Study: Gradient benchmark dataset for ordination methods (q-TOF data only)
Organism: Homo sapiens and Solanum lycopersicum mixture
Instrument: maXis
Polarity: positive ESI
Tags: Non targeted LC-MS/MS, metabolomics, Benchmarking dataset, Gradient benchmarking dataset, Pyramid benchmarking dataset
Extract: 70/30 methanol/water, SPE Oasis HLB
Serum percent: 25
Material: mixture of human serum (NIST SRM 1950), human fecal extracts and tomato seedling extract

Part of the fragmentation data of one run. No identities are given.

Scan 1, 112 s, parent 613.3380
<mass>613.3378 303.0493 558.0173 225.0917 386.9533 593.3828 193.0842 500.5551 337.1996</mass>
<h>100 14 3 3 3 3 3 2 2</h>

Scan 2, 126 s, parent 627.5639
<mass>624.0360 625.0403 622.0268 287.0577 361.0243 623.0346 542.0161 379.0403 325.0028 623.9756 219.0126 540.0120 478.9945 456.9940 542.9982 311.9466 353.9670 326.0649</mass>
<h>100 36 34 15 13 12 10 9 8 7 7 6 6 6 6 6 6 5</h>

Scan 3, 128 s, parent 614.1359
<mass>331.0991 287.0520 361.0269 265.1335 110.0701 229.1630 125.0721 516.0146</mass>
<h>100 36 24 20 20 18 17 16</h>

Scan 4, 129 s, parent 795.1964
<mass>263.1374 110.0712 264.1423 310.1404 729.9467 350.1461 464.2219 311.1252 527.7382 210.1053 382.1815 352.1265 465.2257 443.2040 400.1980 622.0312 322.1541 713.9204</mass>
<h>100 30 25 17 15 13 12 12 11 11 11 9 9 9 8 8 8 7</h>

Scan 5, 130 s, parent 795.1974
<mass>263.1407 110.0711 155.0794 310.1423 264.1432 311.1330 655.2839 729.9410 792.3445 705.3290 464.2094 528.2459 492.2157 443.1953 577.2642 602.0193 209.1030 181.1086</mass>
<h>100 40 17 15 13 11 10 10 9 9 9 8 8 8 7 7 6 6</h>

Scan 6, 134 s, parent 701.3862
<mass>701.3931 644.0070 622.0063 698.3546 602.0116 105.0315 421.1146</mass>
<h>100 14 8 7 6 4 4</h>

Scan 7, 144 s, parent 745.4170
<mass>745.4183 602.0290 705.9890 622.0117 365.1632 211.0925</mass>
<h>100 7 6 3 3 3</h>

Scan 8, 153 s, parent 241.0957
<mass>181.0771 199.0853 154.0643 168.0554 155.0704 182.0833 200.0880 145.0830 227.0757 115.0558 175.0045 219.8793</mass>
<h>100 71 43 10 9 8 6 6 5 5 4 4</h>

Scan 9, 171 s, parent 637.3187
<mass>344.1721 343.1639 637.3248 469.2538 345.1725 512.2343 602.0172 470.2617 346.1788 271.1471 468.2484 222.0145 329.1452 339.2150 424.2440 161.1286 273.0175 247.0462</mass>
<h>100 43 24 23 20 13 10 5 5 4 4 4 3 3 3 3 3 3</h>

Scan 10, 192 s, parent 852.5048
<mass>852.5059 850.4914</mass>
<h>100 11</h>

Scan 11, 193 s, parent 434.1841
<mass>416.3509 398.3410 417.3562 161.1286 255.2108 237.0253 273.2209 97.0287 219.0135 158.9962 329.0768 256.2176 162.1354 85.0293 114.0898 345.0417 399.3331 261.0248</mass>
<h>100 25 23 19 16 12 10 9 7 5 5 5 5 5 5 4 4 4</h>

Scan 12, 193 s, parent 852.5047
<mass>852.5062 850.4912</mass>
<h>100 4</h>

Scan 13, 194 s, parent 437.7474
<mass>416.3516 273.2171 398.3372 417.3583 161.1295 399.3466 98.0993 255.2070 202.1045 437.7537 162.1383 288.0095 163.0611 175.0232 164.1106 102.0919 347.1910 382.3142</mass>
<h>100 26 23 22 19 14 11 10 8 8 8 8 8 8 7 7 7 7</h>

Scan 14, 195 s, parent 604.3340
<mass>604.3290 133.0853 177.1106 255.2059 339.2211 221.1358 601.3311 337.2064 156.0818 420.2323 96.0777 602.3026 163.0351 178.1132 530.2568 170.0598 528.7584 546.3715</mass>
<h>100 30 22 11 11 9 7 7 6 6 6 6 6 6 6 5 5 5</h>

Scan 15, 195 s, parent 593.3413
<mass>468.2471 345.1790 470.2605 469.2486 344.1743 133.0843 177.1125 346.1806 343.1552 471.2612 221.1353 316.1093 285.1594 466.2321 339.2248 287.1505 574.3981 309.1841</mass>
<h>100 72 42 31 25 24 20 16 12 12 11 9 7 6 6 6 6 5</h>

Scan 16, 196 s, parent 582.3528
<mass>579.4066 580.4086 256.2148 561.3990 255.2055 161.1290 562.4096 133.0883 558.0166 436.2701 124.1139 579.2975 578.4045 147.1145 114.0898 580.2446 162.1321 274.2193</mass>
<h>100 49 19 15 9 8 7 6 6 5 4 4 4 3 3 3 3 3</h>

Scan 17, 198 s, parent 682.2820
<mass>221.0790 207.0646 179.0699 222.0842 147.0439 177.0552 682.2856 623.2068 175.0396 119.0494 208.0686 403.1403</mass>
<h>100 34 12 10 10 7 6 6 4 2 2 2</h>

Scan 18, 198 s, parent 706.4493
<mass>706.4481 704.4368 180.1135 644.0059 602.0192 622.0314 202.0609 339.2104 163.1091 343.1647 309.0549 120.0674</mass>
<h>100 8 2 2 1 1 1 1 1 1 1 1</h>

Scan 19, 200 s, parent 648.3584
<mass>648.3591 177.1094 133.0859 221.1394 645.3558 645.8503 622.0113 89.0575 181.0818 110.0691 144.0764 177.0557 339.2102 375.1927 131.0744 331.1602 460.1609 188.1131</mass>
<h>100 11 9 6 5 5 3 3 3 3 3 2 2 2 2 2 2 2</h>

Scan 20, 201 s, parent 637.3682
<mass>133.0871 177.1113 221.1416 89.0575 602.0151 351.0880 265.1605 134.0887 576.3843 602.0563 283.1761 168.1008 613.3286 166.0953 481.2583 567.2938 339.2144 523.2634</mass>
<h>100 44 38 36 23 22 15 14 11 11 10 10 10 10 10 10 10 10</h>

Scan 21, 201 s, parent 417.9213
<mass>416.3494 295.1399 255.2094 161.1304 273.2158 133.0882 256.2112 398.3361 113.0600 166.0813 173.1330 294.1330 339.2199 140.0693 151.0373 114.0927 235.1192 131.0916</mass>
<h>100 27 8 7 5 4 4 3 3 3 2 2 2 2 2 2 2 2</h>

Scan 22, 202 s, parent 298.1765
<mass>285.1595 166.0856 211.1229 212.1284 213.1356 180.1006 225.1364 271.1421 178.0857 272.1486 152.0693 286.1611 126.0896 226.1432 124.0769 136.0730 270.1324 198.1151</mass>
<h>100 53 44 38 36 35 30 27 27 27 27 22 20 18 16 15 14 12</h>

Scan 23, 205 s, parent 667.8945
<mass>177.1124 133.0854 622.0292 265.1651 221.1349 89.0595 525.2877 633.2970 175.0968 602.0226 166.0915 131.0688 611.3105 518.0043 283.1801 556.7092 539.9987 243.1195</mass>
<h>100 97 66 33 32 30 30 29 28 24 23 20 18 17 16 16 15 15</h>

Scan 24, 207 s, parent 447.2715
<mass>430.3302 431.3320 128.0698 255.2104 161.1321 133.0833 273.2207 89.0600 156.1015 432.3337 129.0732</mass>
<h>100 27 22 6 5 5 4 3 2 2 2</h>

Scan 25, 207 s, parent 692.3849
<mass>692.3860 133.0838 177.1110 602.0108 144.0765 89.0592 689.3834 221.1381 166.0892 689.8783 622.0195 540.0012 283.1761 690.3781 519.9865 375.1960 210.1149 117.0896</mass>
<h>100 12 7 6 6 5 5 4 4 4 3 3 3 2 2 2 2 2</h>

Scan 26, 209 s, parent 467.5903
<mass>133.0844 89.0610 177.1113 393.2075 437.2338 349.1817 222.1096 221.1386 199.0938 305.1508 87.0436 419.2198 277.0931 233.0717 251.0792 243.1176 168.1099 265.1630</mass>
<h>100 45 43 24 21 18 14 12 11 11 11 11 10 10 9 9 8 8</h>

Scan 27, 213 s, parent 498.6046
<mass>177.1113 207.0540 133.0857 251.0779 498.6070 240.1127 233.0685 277.0931 89.0597 174.0715 189.0448 163.0239 278.1024 166.0904 287.1428 303.1227 496.9276 481.2625</mass>
<h>100 79 61 58 52 47 46 44 38 33 29 27 26 26 24 24 23 23</h>

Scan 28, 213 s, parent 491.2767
<mass>133.0846 472.3368 177.1088 89.0606 251.0767 473.3407 221.1374 243.1181 283.1679 435.2156 297.2129 481.2578 207.0483 277.0876 199.0904 331.1785 479.2433 233.0681</mass>
<h>100 62 35 35 24 22 21 13 11 9 9 9 9 9 9 8 8 8</h>

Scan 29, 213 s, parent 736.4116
<mass>736.4146 133.0867 177.1097 166.0907 733.4148 221.1346 188.1047 622.0174 144.0753 733.9207 183.1450 481.2763 391.1961 430.3373 131.0701 655.3267 89.0580 292.1264</mass>
<h>100 19 13 8 6 5 5 5 4 4 3 3 3 3 3 3 3 2</h>

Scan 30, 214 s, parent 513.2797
<mass>513.2810 511.6079 177.1093 133.0843 233.0679 207.0529 144.0746 511.2710 251.0765 232.1275 147.0363 277.0931 221.1357 89.0586 240.1139 189.0424 196.0858 181.0351</mass>
<h>100 69 66 61 52 38 34 33 32 26 25 24 23 22 21 21 20 18</h>

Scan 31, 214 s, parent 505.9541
<mass>177.1114 133.0839 221.1376 89.0569 174.0715 144.0781 287.1478 166.0877 437.2260 207.0500 481.2494 309.1897 419.2264 331.1686 375.1901 349.1716 251.0794 175.0979</mass>
<h>100 87 42 23 22 17 15 14 14 14 14 13 12 12 11 11 11 11</h>

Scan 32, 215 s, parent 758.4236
<mass>758.4240 133.0852 166.0894 221.1384 177.1108 144.0788 188.1033 755.4188 131.0694 755.9188 210.1190 756.4167 283.1724 199.0912 375.1934 89.0604 129.1021 525.2678</mass>
<h>100 14 8 8 8 6 5 3 3 3 3 2 2 2 2 2 2 2</h>

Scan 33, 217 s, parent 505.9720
<mass>133.0852 89.0584 177.1138 87.0439 221.1366 113.0582 80.0539 349.1887 134.0896 124.0787 277.0920 178.1134 243.1145 159.1024 332.1801 287.1495 419.2208 131.0690</mass>
<h>100 43 31 20 13 11 9 8 8 8 8 7 5 5 5 5 4 4</h>

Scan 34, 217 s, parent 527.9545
<mass>527.9543 526.2825 525.9471 133.0842 177.1110 144.0769 277.0947 221.1362 207.0540 251.0808 525.2798 89.0579 233.0652 218.0956 138.0313 240.1130 174.0766 188.1015</mass>
<h>100 56 45 41 30 23 20 15 13 13 9 9 9 9 9 8 8 7</h>

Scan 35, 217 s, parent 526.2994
<mass>133.0846 177.1121 221.1380 144.0786 277.0924 174.0721 251.0833 138.0319 207.0518 196.0841 166.0911 218.1004 188.1040 233.0688 262.1193 507.2747 89.0577 163.0266</mass>
<h>100 93 42 41 39 39 38 35 33 32 31 28 27 25 24 22 21 19</h>

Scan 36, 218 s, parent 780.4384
<mass>780.4387 133.0858 177.1109 622.0273 221.1351 144.0743 159.0958 778.4282 777.9455 745.3989 178.1168 188.1092 115.0705 777.4165 243.1356 203.1232 165.0658 339.0479</mass>
<h>100 48 41 22 18 9 9 9 9 7 7 7 7 6 6 6 6 6</h>

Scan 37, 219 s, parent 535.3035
<mass>133.0852 177.1099 221.1378 144.0770 89.0581 277.0944 437.2307 481.2588 251.0769 525.2870 349.1818 283.1709 178.1127 393.2086 189.0413 166.0880 523.2686 131.0611</mass>
<h>100 92 30 30 28 17 16 13 13 12 12 11 11 11 11 11 10 10</h>

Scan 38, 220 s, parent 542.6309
<mass>542.6304 540.9585 540.6234 177.1100 133.0842 277.0943 188.1015 144.0787 233.0672 251.0740 221.1399 166.0893 89.0612 218.0974 391.1655 199.0935 207.0496 174.0695</mass>
<h>100 34 32 32 31 17 17 16 14 13 12 12 7 7 7 7 7 6</h>

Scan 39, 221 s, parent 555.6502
<mass>133.0847 177.1100 144.0757 188.1022 166.0901 221.1396 251.0791 174.0709 207.0515 277.0941 233.0664 479.2435 525.2953 218.0984 262.1224 240.1107 147.0390 89.0583</mass>
<h>100 90 63 47 36 29 27 27 24 23 22 20 18 17 17 17 16 15</h>

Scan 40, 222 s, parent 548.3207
<mass>133.0850 177.1099 221.1374 144.0731 89.0598 199.0931 525.2847 166.0878 188.1025 178.1134 175.0944 287.1440 331.1765 152.0592 437.2375 131.0699 233.0695 479.2511</mass>
<h>100 83 29 26 24 15 14 13 13 12 12 12 10 10 10 9 9 9</h>

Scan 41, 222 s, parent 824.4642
<mass>824.4586 133.0844 177.1136 89.0579 188.1052 283.1751 221.1369 177.0565 131.0686 821.9826 159.0849 116.0713 435.2180 454.1507 179.1154 331.1895 285.0128 333.2066</mass>
<h>100 40 25 17 14 13 12 11 10 7 6 6 6 6 5 5 5 5</h>

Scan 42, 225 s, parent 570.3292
<mass>133.0849 177.1105 144.0767 221.1364 89.0587 102.0671 188.1040 393.2082 277.0965 349.1878 481.2578 146.0938 134.0865 166.0886 525.2861 190.1162 233.0652 251.0768</mass>
<h>100 59 33 22 21 16 16 15 13 13 11 10 10 9 9 9 8 7</h>

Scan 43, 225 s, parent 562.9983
<mass>133.0849 177.1115 89.0595 221.1342 102.0676 422.2370 131.0690 117.0877 87.0418 174.0722 243.1226 113.0579 525.2811 121.0640 239.1494 547.3254 159.0987 146.0950</mass>
<h>100 50 32 16 13 11 9 7 6 6 6 6 6 6 5 5 5 5</h>

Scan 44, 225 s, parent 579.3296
<mass>133.0853 177.1110 144.0774 221.1366 89.0604 174.0743 271.0609 525.2856 188.1051 283.1725 166.0890 479.2415 393.2102 175.0942 152.0564 131.0691 222.1411 347.1655</mass>
<h>100 90 33 30 19 18 15 15 15 15 13 13 12 10 10 10 10 10</h>

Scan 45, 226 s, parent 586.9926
<mass>586.9892 133.0849 177.1109 584.9840 584.6522 166.0878 585.3151 188.1014 558.0166 221.1366 210.1138 89.0600 144.0763 277.0972 254.1390 251.0797 569.3130 525.2756</mass>
<h>100 25 24 24 20 16 14 12 12 11 10 7 7 6 5 4 4 4</h>

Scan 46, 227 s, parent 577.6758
<mass>133.0846 177.1105 221.1357 89.0591 144.0744 199.0899 152.0579 87.0417 393.2052 117.0878 166.0914 175.0923 283.1732 178.1127 188.1040 271.0551 479.2365 525.2889</mass>
<h>100 49 21 21 11 10 10 9 9 9 9 7 7 6 6 6 6 6</h>

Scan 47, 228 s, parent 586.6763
<mass>133.0847 177.1102 558.0120 89.0588 393.2057 221.1382 102.0662 349.1767 437.2312 569.3157 199.0933 134.0892 178.1148 481.2697 525.2861 243.1147 232.1272 331.1689</mass>
<h>100 90 34 26 25 23 16 14 12 12 11 11 10 10 10 10 9 9</h>

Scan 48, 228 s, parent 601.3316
<mass>601.3298 133.0851 177.1088 188.1056 599.6589 599.3200 89.0592 221.1342 144.0785 166.0905 210.1139 277.0954 283.1692 321.1257 232.1290 339.2196 337.2024 523.2690</mass>
<h>100 79 49 36 32 31 26 23 20 16 16 16 14 13 13 12 12 11</h>

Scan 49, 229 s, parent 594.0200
<mass>133.0851 177.1110 89.0593 221.1383 166.0896 102.0661 117.0876 131.0682 115.0721 134.0883 124.0806 265.1631 146.0922 569.3159 178.1168 222.1469 345.1772 283.1733</mass>
<h>100 56 30 25 11 8 8 7 7 6 6 6 5 5 5 5 4 4</h>

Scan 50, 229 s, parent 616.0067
<mass>616.0081 133.0844 177.1108 166.0881 188.1037 144.0772 614.3325 613.9984 221.1377 283.1750 210.1137 232.1255 254.1394 391.1890 419.2241 287.1420 131.0627 251.0738</mass>
<h>100 70 70 45 37 36 33 30 27 16 16 16 16 13 13 13 12 10</h>

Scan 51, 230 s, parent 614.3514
<mass>177.1100 133.0852 166.0900 144.0765 89.0580 188.0996 210.1131 221.1348 232.1254 331.1778 182.0558 196.0848 265.1652 160.0454</mass>
<h>100 55 43 41 40 36 27 21 16 11 10 10 10 9</h>

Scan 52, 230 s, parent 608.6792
<mass>133.0840 177.1093 221.1382 166.0891 89.0584 283.1714 174.0760 358.1820 437.2296 188.1021 199.0899 265.1614 210.1163 375.1974 180.1042 152.0630 144.0767 347.1686</mass>
<h>100 84 49 36 30 26 24 19 18 18 15 15 15 15 14 14 14 13</h>

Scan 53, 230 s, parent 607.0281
<mass>133.0846 177.1102 89.0603 221.1369 358.1876 144.0793 357.1778 113.0585 330.0906 243.1203 283.1747 180.0993 166.0899 287.1421 339.2154 134.0864 410.1972 331.1744</mass>
<h>100 81 27 22 21 20 17 16 13 12 11 11 9 9 9 9 8 8</h>

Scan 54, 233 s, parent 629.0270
<mass>133.0838 177.1094 89.0590 144.0763 188.0987 437.2381 178.1154 569.3111 393.2077 613.3442 102.0687 363.1548 168.1048 177.0531 331.1645 287.1433 180.0991 277.0998</mass>
<h>100 54 20 19 18 17 15 13 12 12 11 11 10 10 9 9 9 9</h>

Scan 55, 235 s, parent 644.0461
<mass>325.1045 351.0836 133.0847 307.0934 602.0203 326.1056 177.1104 293.0841 462.1834 352.0857 89.0601 199.0933 270.1093 201.0481 437.2351 221.1389 603.0308 168.1056</mass>
<h>100 67 56 31 30 25 24 17 16 14 12 11 11 10 10 9 9 8</h>

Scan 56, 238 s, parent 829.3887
<mass>250.1523 356.1949 251.1603 829.3862 338.1833 339.1882 293.1275 209.0843 147.0507 265.1225 281.0814 287.1372 310.1313 622.0268 414.3270 207.1031 185.1243 180.1018</mass>
<h>100 18 16 13 11 8 7 7 6 6 5 5 5 5 5 5 5 4</h>

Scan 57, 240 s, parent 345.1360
<mass>201.0446 166.0761 165.0684 203.0418 202.0462 193.0773 167.0798 204.0450 194.0768</mass>
<h>100 69 24 21 8 6 5 3 3</h>

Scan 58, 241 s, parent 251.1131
<mass>182.0480 134.0444 165.0208 183.0516 184.0451 194.0483 167.0256 152.0607 167.0754 140.0281 149.9998 174.0395</mass>
<h>100 40 20 12 8 7 7 5 4 4 3 3</h>

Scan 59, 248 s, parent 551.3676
<mass>300.1808 426.2734 301.1884 299.1737 427.2773 425.2635 302.1910 549.3409 424.2585 428.2802 227.1521 126.0908 122.0963 136.1121 166.0824</mass>
<h>100 90 71 47 28 17 12 11 9 4 3 2 2 2 2</h>

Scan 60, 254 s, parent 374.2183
<mass>250.1468 249.1394 235.1227 221.1042 220.0943 251.1530 269.9406 236.1277 331.9499 374.2223 100.9689 247.9291 163.9939 252.1613 289.9956 331.1353 227.1225 331.2195</mass>
<h>100 67 49 33 25 14 11 10 8 7 7 7 6 6 5 5 5 5</h>
